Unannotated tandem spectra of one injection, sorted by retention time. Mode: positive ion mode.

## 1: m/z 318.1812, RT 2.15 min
300.1721	999
227.1173	604
244.1649	382
217.1374	361
301.1739	324
153.1009	305
120.0830	265
125.0764	213
147.1172	213
84.0809	192
181.0991	175
199.1090	156
154.1124	147
255.1154	145
115.0411	130
130.0843	126
121.0881	124
102.0908	111
81.0712	107
283.1015	105
70.0675	102
312.1423	102
245.1348	96
209.1233	92
302.1833	85
316.2094	85
129.0998	83
226.1491	79

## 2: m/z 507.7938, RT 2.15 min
217.1212	999
314.1740	599
266.1282	581
363.1779	470
474.2135	430
110.0728	418
345.1646	322
155.0941	311
346.1508	285
473.2289	207
328.1805	152
246.1219	150
491.2454	149
237.1185	145
315.1772	145
328.6820	138
446.2223	138
475.2152	133
166.0639	121
191.0816	121
249.1011	117
208.1117	115
267.1322	107
213.1288	95
327.1609	94
101.0742	93
227.1187	89
339.2052	89

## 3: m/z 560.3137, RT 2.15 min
217.1204	999
231.0993	453
203.1049	366
330.2019	85
218.1224	80
232.1017	55
70.0667	51
185.0941	45

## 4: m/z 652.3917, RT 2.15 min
314.1731	999
217.1210	325
339.2051	191
322.1794	153
208.1106	145
321.1954	139
276.1727	115
634.3527	114
315.1747	111
211.1469	89
209.0951	69
181.1007	53
183.1505	50
226.1208	50
419.2338	43
436.2520	42
316.1866	41
340.2077	41

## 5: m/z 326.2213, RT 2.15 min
229.1557	999
183.1481	885
215.1412	614
116.0713	314
70.0664	312
190.0329	288
181.1008	202
211.1487	196
213.1255	169
208.1118	135
184.1562	128
230.1560	98
276.1696	90
197.1532	84
199.1029	77
210.0909	75
98.0621	73
158.0929	69
212.1152	69
226.1236	69
83.0632	67
163.1345	67
211.0838	67
214.1229	67
104.0490	65
171.0813	65
180.0336	65
207.1076	63

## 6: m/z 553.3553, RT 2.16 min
244.1308	999
212.1074	265
211.1464	216
327.1707	123
147.0776	96
183.1509	73
245.1323	72
227.1052	63
213.0886	59
230.1151	53
86.0977	50
226.1205	50
201.1246	49

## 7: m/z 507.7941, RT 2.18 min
314.1732	999
217.1189	830
266.1258	564
474.2113	486
363.1792	360
237.1167	319
191.0860	306
110.0713	299
155.0942	295
181.1011	256
345.1674	240
346.1561	228
213.1234	225
328.1498	187
446.2179	170
491.2277	169
300.1524	160
235.1224	137
246.1272	129
315.1760	125
159.0892	113
208.1056	110
263.1324	107
101.0681	106
328.6917	106
473.2183	102
250.1057	100
180.1129	98

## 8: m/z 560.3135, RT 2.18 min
217.1203	999
231.0984	473
203.1036	308
245.1122	149
218.1227	111
330.2022	95
169.0958	52
232.1088	52
199.0997	52
213.0943	47
186.0724	44
140.0671	43
263.1328	43

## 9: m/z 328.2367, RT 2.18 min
229.1559	999
215.1403	549
183.1488	279
70.0658	193
230.1549	159
213.1242	118
116.0702	115
86.0958	104
180.1130	83
181.1054	73
322.1774	73
209.0972	64
276.1631	60
135.9671	57
169.1359	57
120.0801	55
126.0473	55
190.0483	55
172.0449	54
88.0260	50
251.1423	50
118.0909	49
156.8860	46
211.1260	44
217.1239	44
298.1581	44
98.0683	43
156.0807	43

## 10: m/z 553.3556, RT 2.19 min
244.1304	999
211.1441	212
245.1334	107
183.1497	103
147.0768	97
343.1967	56
227.1066	53
169.1312	48
292.2001	48
212.1077	40

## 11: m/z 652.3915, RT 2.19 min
314.1703	999
339.2043	253
217.1203	176
634.3504	137
315.1732	119
321.1951	113
181.0963	110
208.1086	99
322.1841	95
276.1663	86
244.1313	85
218.1194	76
198.1206	62
207.1048	55
436.2467	55
209.1116	53
652.3818	49
338.7673	48
299.1384	45
223.0747	41
419.2422	41
477.2035	41
211.1332	40
622.1539	40

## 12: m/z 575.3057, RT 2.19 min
217.1345	999
428.2160	753
245.1285	702
331.1606	557
226.1255	253
314.1399	194
70.0640	185
120.0835	161
244.1369	147
218.1287	140
429.2211	136
216.1025	133
313.1524	122
350.1998	122
211.1391	119
229.1490	119
227.1264	112
148.0797	110
547.2627	110
215.1368	108
230.1170	101
235.1136	96
234.1208	89
183.1413	87
195.0820	87
115.0870	84
212.1498	82
246.1372	82

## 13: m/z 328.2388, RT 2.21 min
215.1394	999
229.1555	719
70.0678	188
216.1400	148
84.0474	144
230.1543	117
213.1263	106
183.1492	95
172.0480	88
217.1367	87
169.1361	82
86.0964	55
148.0949	51
321.1916	47
322.1753	45
309.3546	44
153.1480	43
211.1499	42
118.0874	41

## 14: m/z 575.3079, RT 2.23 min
428.2133	999
245.1307	669
217.1322	660
331.1599	503
429.2175	500
575.3079	479
226.1237	348
120.0835	312
244.1308	272
314.1402	266
216.1024	213
530.2804	204
234.1151	164
227.1192	151
195.1083	148
229.1151	146
211.1479	135
251.1516	129
351.2086	126
362.1506	126
323.1782	122
213.1149	117
350.2106	117
332.1695	113
410.2004	104
313.1483	89
514.2931	86
312.1523	82

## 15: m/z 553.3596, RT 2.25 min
244.1317	999
211.1460	209
147.0783	113
183.1512	98
245.1334	65

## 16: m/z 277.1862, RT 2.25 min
211.1459	999
183.1474	819
169.1349	774
130.0498	582
244.1314	533
227.1042	457
86.0975	453
70.0649	352
147.0777	288
84.0438	283
100.0728	230
264.2036	196
197.1258	194
98.0600	183
184.1556	174
151.1277	170
170.1315	134
167.1584	125
194.1363	114
213.1534	107
115.0970	103
165.1428	103
101.0712	82
209.1523	82
137.0724	80
128.0948	78
71.0678	74
193.1414	74

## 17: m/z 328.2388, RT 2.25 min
215.1398	999
183.1488	165
229.1568	163
216.1413	150
86.0975	97
70.0675	70
98.0619	66
190.0284	54
249.1158	42

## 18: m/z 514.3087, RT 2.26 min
415.2180	999
284.1257	908
243.1358	516
155.0825	512
187.0725	352
197.1295	340
169.1338	333
302.1316	320
254.1523	298
383.1928	229
159.0778	207
318.1623	163
261.1459	156
256.1364	150
397.2059	147
285.1309	142
127.0905	130
401.2076	129
416.2231	116
244.1241	108
369.2126	105
213.1334	94
229.1581	88
227.1007	83
132.1027	72
214.1223	69
319.1739	61
279.1444	60

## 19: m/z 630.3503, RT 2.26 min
244.1324	999
245.1335	117
129.1038	99
391.1914	93
227.1063	85
147.0770	71
387.1935	65

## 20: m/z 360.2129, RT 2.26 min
229.1543	999
70.0634	230
217.1337	200
86.0959	117
183.1511	115
181.0921	111
211.1481	111
247.1190	93
98.0492	87
175.0844	75
215.1401	71
167.0815	69
330.1643	69
148.0485	65
170.0607	63
130.0717	61
220.0669	61
229.0895	61
136.1007	57
132.1004	54
201.1372	54
104.0585	52
141.1120	52
185.0563	52
312.1865	52
125.0687	50
210.1583	50
230.1418	50

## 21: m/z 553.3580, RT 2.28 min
244.1313	999
211.1452	160
147.0782	115
183.1501	113
245.1305	110
310.2112	56
227.1046	45

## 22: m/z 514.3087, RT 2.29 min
415.2162	999
284.1266	739
155.0823	449
243.1377	260
187.0769	226
261.1429	182
318.1677	146
197.1331	138
302.1326	136
159.0823	120
254.1553	116
416.2216	106
127.0890	96
256.1317	85
169.1354	76
213.1197	75
229.1505	73
383.1917	69
369.2138	68
212.1035	59
397.2206	55
188.0719	55
244.1311	49
170.1441	48
156.0861	47
72.0843	46
257.1396	43
141.0679	43

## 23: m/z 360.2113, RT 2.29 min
229.1565	999
70.0655	134
230.1584	132
312.1982	115
201.1118	85
263.1365	72
183.1455	62
217.1355	56
277.1145	50
85.0674	49
247.1152	47
296.1475	45
104.0490	42
207.0837	42

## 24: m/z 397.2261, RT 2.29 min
229.1556	999
155.0942	190
143.1178	176
110.0727	140
217.1202	111
266.1216	108
249.0967	107
70.0684	97
84.0476	84
111.0579	76
296.1584	76
212.1592	66
327.3911	63
86.0934	55
255.1481	55
335.6540	55
364.1921	55
183.1576	53
116.0771	52
218.1154	52
130.0501	50
349.1460	50
121.0669	48
123.0456	48
188.1038	48
314.1773	48
221.1041	47
235.1179	47

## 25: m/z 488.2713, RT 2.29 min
341.1827	999
245.1255	855
217.1352	834
244.1309	768
147.0769	297
120.0845	253
195.1163	249
126.0560	200
183.1462	175
70.0678	169
342.1937	161
261.1183	150
211.1401	134
218.1279	134
233.1266	109
223.0748	87
136.0712	84
129.0747	82
273.1183	80
342.2960	80
376.1855	80
324.1671	78
266.0647	74
146.0315	72
229.0983	72
343.1810	72
121.0950	70
201.1384	70

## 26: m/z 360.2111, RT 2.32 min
229.1559	999
70.0662	142
230.1593	132
104.0539	102
183.1514	98
181.0974	83
201.1074	79

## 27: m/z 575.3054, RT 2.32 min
428.2141	999
217.1330	713
245.1300	673
331.1613	641
226.1213	342
120.0824	303
234.1092	171
198.1211	148
429.2119	147
314.1356	145
218.1408	143
216.0998	130
70.0651	115
246.1337	105
313.1451	94
101.0722	78
201.1196	72
470.2462	72
323.1685	71
126.0587	66
558.2567	64
211.1413	62
247.1373	59
175.0880	57
342.1902	56
373.1792	56
167.1156	55
106.0512	50

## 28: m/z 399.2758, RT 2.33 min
229.1547	999
230.1624	152
72.0750	141
143.1211	107
110.0727	100
70.0663	98
183.1501	73
277.0086	61
165.0531	54
237.1020	49
241.1530	45
244.1356	42

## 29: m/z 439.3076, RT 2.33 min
183.1519	999
229.1561	982
211.1437	905
213.1272	669
326.2106	425
230.1559	252
217.1227	239
155.1189	172
215.1406	136
70.0694	130
205.1165	111
86.0931	105
327.2183	105
200.1444	103
337.1506	103
212.1525	100
233.1092	100
346.1514	100
214.1293	97
367.1786	97
210.1125	92
222.0954	92
227.1008	89
150.1268	86
141.1059	83
148.0721	83
151.8812	83
290.1346	80

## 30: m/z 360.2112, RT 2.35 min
229.1557	999
104.0535	119
70.0674	104
230.1605	95
181.0971	60
183.1533	46

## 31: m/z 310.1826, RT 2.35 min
244.1668	999
217.1340	540
120.0827	450
245.1645	279
147.1152	252
181.0985	240
130.0926	203
70.0657	185
226.1511	179
104.0574	134
300.1608	131
201.1303	121
155.1190	115
216.1236	112
148.1188	106
167.1151	103
219.0948	103
84.0810	97
118.0703	97
184.1476	94
97.0486	91
129.0999	91
246.1277	88
87.0245	82
248.0867	82
196.0719	79
183.1112	73
206.1404	73

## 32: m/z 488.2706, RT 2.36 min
244.1311	999
341.1835	750
217.1355	712
245.1294	384
120.0848	220
147.0764	219
261.1291	132
342.1866	125
183.1472	122
233.1271	95
279.1395	88
136.0789	80
227.1037	80
130.0520	75
70.0642	61
344.2097	58
218.1340	54
246.1224	52
98.0666	47
325.1414	47
376.1696	45
121.0862	44
187.1146	44
211.1470	43
201.1168	40
229.1553	40

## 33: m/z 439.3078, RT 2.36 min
229.1554	999
211.1451	906
326.2124	762
213.1247	632
183.1507	544
86.0994	196
116.0704	177
230.1576	161
212.1420	150
184.1530	147
126.0618	136
70.0666	133
214.1323	122
159.0734	120
258.2018	117
337.1510	112
386.1537	112
158.9770	98
201.1289	98
203.0952	98
256.1779	93
266.1643	93
198.1210	90
249.1066	90
327.2392	87
187.1176	84
356.1848	84
106.0513	82

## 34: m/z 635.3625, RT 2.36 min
314.1723	999
217.1217	319
296.1686	183
341.1834	137
244.1295	122
245.1245	77
211.1530	74
427.2518	70
218.1233	64
391.2374	63
315.1711	62
360.1913	58
185.1003	55
209.0977	53
181.0985	51
70.0659	51
294.1782	47
126.0547	46
229.1462	42
86.0994	41
295.1147	40
331.2086	40

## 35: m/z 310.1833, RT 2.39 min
244.1669	999
147.1116	894
217.1358	436
300.1740	415
120.0828	392
70.0677	376
84.0800	244
104.0535	204
130.0872	178
226.1530	171
129.1071	130
245.1557	130
115.0905	128
116.0773	114
209.1344	105
304.1760	105
106.0513	103
207.0107	87
132.0642	83
122.0791	80
195.1091	80
148.1033	78
264.1453	78
153.1013	72
227.1438	72
162.0942	68
212.0945	68
246.1067	68

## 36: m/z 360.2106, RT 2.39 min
229.1562	999
230.1594	244
70.0657	136
213.1273	130
104.0553	96
201.1069	66
312.1981	58
184.1562	56
120.0803	55
141.0985	53
185.1089	52
245.1287	47
217.1228	45
167.1562	44
199.1811	44

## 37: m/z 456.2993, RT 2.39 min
226.1205	999
357.2145	944
243.1360	614
197.1293	454
260.1615	362
242.1502	345
340.1913	289
70.0676	248
198.1254	216
169.1354	167
244.1406	160
263.1414	158
245.1387	137
307.1776	123
227.1228	113
339.1985	113
86.0989	102
358.2180	98
115.0900	88
229.1516	88
341.1811	86
261.1604	77
181.1025	74
84.0442	67
358.0743	67
396.1247	65
425.7475	65
281.1724	63

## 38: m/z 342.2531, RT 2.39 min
229.1560	999
86.0946	186
70.0650	166
183.1543	127
230.1668	111
331.7308	75
199.1811	73
231.1617	69
264.1038	63
165.0533	61
188.0691	61
251.0822	61
210.0758	59
298.1697	59
211.0983	57
204.0956	55
328.1186	55
184.1562	54
195.1091	54
190.0410	52
102.0595	50
238.1339	50
87.0602	48
222.1907	48
330.1886	44

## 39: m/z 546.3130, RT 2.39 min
233.1301	999
261.1256	550
279.1333	496
234.1346	241
136.0776	236
376.1846	219
268.1646	106
143.1184	86
229.1569	80
116.0773	74
171.1101	74
329.1007	69
212.1087	66
214.1079	63
263.1162	63
357.2201	61
117.0682	58
213.1213	58
160.0960	55
229.2770	55
183.1543	53
278.0708	53
284.1299	53
273.1062	50
170.0945	49
351.0907	49
197.1175	47
280.1301	47

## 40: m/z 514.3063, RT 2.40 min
229.1564	999
230.1602	163
159.0763	145
187.0716	111

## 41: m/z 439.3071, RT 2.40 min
229.1550	999
183.1491	858
326.2095	795
211.1453	385
70.0677	232
184.1562	117
213.1221	101
324.2278	97
152.0385	87
342.1504	87
230.1544	75
86.0969	73
212.1487	73
312.1199	73
327.2051	72
171.1518	70
193.0668	70
150.0567	67
214.1510	67
195.1143	66
260.1412	66
102.0530	64
98.0588	62
169.1031	62
209.1253	62
239.1214	62
115.0358	60
233.0565	56

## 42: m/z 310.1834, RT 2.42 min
244.1672	999
120.0804	857
217.1352	667
147.1165	485
300.1713	328
130.0855	326
226.1590	300
70.0664	280
104.0531	195
227.1449	179
245.1608	168
301.1706	168
84.0786	133
129.1037	103
209.1311	96
199.0909	85
190.0935	79
201.0925	74
153.0650	70
167.0654	70
200.1446	70
128.1023	68
239.1577	68
181.0983	66
228.1393	66
244.8990	66
131.0917	63
255.1178	63

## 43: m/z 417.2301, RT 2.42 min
155.0830	999
127.0890	450
70.0657	190
216.1293	165
120.0814	163
159.0652	125
202.1068	114
99.0428	102
302.1480	100
242.1438	93
229.1508	87
274.1526	85
217.1305	81
357.3402	67
230.1075	66
110.0661	64
140.0705	64
335.2223	62
116.0703	61
309.1875	61
145.0486	59
228.1297	59
370.1648	59
322.1306	55
125.0761	54
162.1346	54
173.0917	54
218.1335	52

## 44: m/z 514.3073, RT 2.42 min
229.1549	999
243.1367	125
213.1203	110
230.1547	96
187.0727	95
198.1388	76
159.0733	73
247.0382	73
173.0942	70
258.1431	70
197.1224	62
217.1167	62
241.1203	62
72.0821	59
201.1196	54
199.0819	53
256.1164	52
355.1920	52
212.1129	49
215.1432	46
274.1623	46
374.2227	46
424.0522	46
472.3570	46
152.1055	44
227.0720	44
183.1368	43
314.1950	43

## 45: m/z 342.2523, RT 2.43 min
229.1556	999
230.1591	223
70.0641	143
197.1295	69
72.0822	59
183.1491	59
173.0665	50
238.0648	48
86.0972	45
323.1495	43
114.0943	41

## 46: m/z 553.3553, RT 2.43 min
229.1532	999
212.1037	665
440.2506	274
325.1904	254
195.0749	226
211.1453	216
343.2005	185
184.1132	140
309.1507	131
326.1923	125
213.0951	104
70.0694	88
125.0734	65
377.2216	63
239.1433	62
246.1349	59
244.1387	55
233.1243	54
167.0832	53
183.1566	50
307.1761	49
284.1619	46
327.1748	45
394.2395	44
441.2580	43
245.1237	41

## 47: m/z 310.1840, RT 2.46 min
244.1671	999
147.1152	515
217.1330	494
70.0665	336
120.0835	310
300.1692	299
129.1075	272
84.0807	254
121.0811	194
226.1556	184
104.0550	179
245.1601	133
227.1406	119
209.1284	96
210.0889	87
124.0782	84
218.1279	82
256.1268	72
130.0921	67
146.0549	61
263.1354	60
211.0913	58
229.1168	55
283.1423	51
153.1013	49
125.0809	48
158.0941	46
151.0733	45

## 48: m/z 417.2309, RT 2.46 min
127.0883	999
155.0840	803
120.0847	231
217.1351	157
263.1495	133
70.0671	111
302.1519	110
156.0883	101
116.0767	97
202.1062	79
274.1429	56
218.1428	50
394.8824	46
253.1264	44
221.1210	43
284.1394	41

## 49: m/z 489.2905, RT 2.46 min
233.1307	999
211.1462	871
183.1502	851
261.1255	832
279.1342	509
376.1882	315
136.0770	268
263.1404	241
116.0725	193
212.1514	170
262.1265	160
86.0973	145
374.2109	139
229.1660	102
234.1281	98
98.0602	90
280.1392	75
201.1224	63
245.1277	58
70.0696	56
217.1293	53
184.1521	50
235.1380	47
147.0451	42
377.1959	41

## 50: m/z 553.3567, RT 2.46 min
229.1571	999
212.1064	300
440.2495	242
309.1499	228
325.1886	224
211.1475	167
230.1580	163
183.1505	117
167.0807	116
343.1998	104
326.1777	103
308.1602	98
244.1341	92
213.1089	79
184.1122	68
70.0679	67
307.1795	63
264.1372	58
86.0992	53
239.1438	53
195.0788	48
441.2518	42
267.1407	41
423.2249	41

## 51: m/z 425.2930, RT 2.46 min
211.1482	999
183.1510	630
215.1409	613
169.1346	529
197.1318	454
310.2172	133
212.1512	129
86.0993	119
184.1572	119
185.1626	113
72.0844	87
70.0705	76
289.0069	69
307.0228	64
116.0741	58
155.1460	57
213.1540	51
216.1572	51
300.0105	51
147.0919	50
129.1039	48
170.1277	48
282.2100	48
165.0614	47
251.1730	47
71.0599	46
126.1405	46
151.0812	46

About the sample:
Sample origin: Pseudomonas aeruginosa
Mass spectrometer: microTOF LC
Extract: ethyl acetate/methanol
Strain: PA14
Genotype: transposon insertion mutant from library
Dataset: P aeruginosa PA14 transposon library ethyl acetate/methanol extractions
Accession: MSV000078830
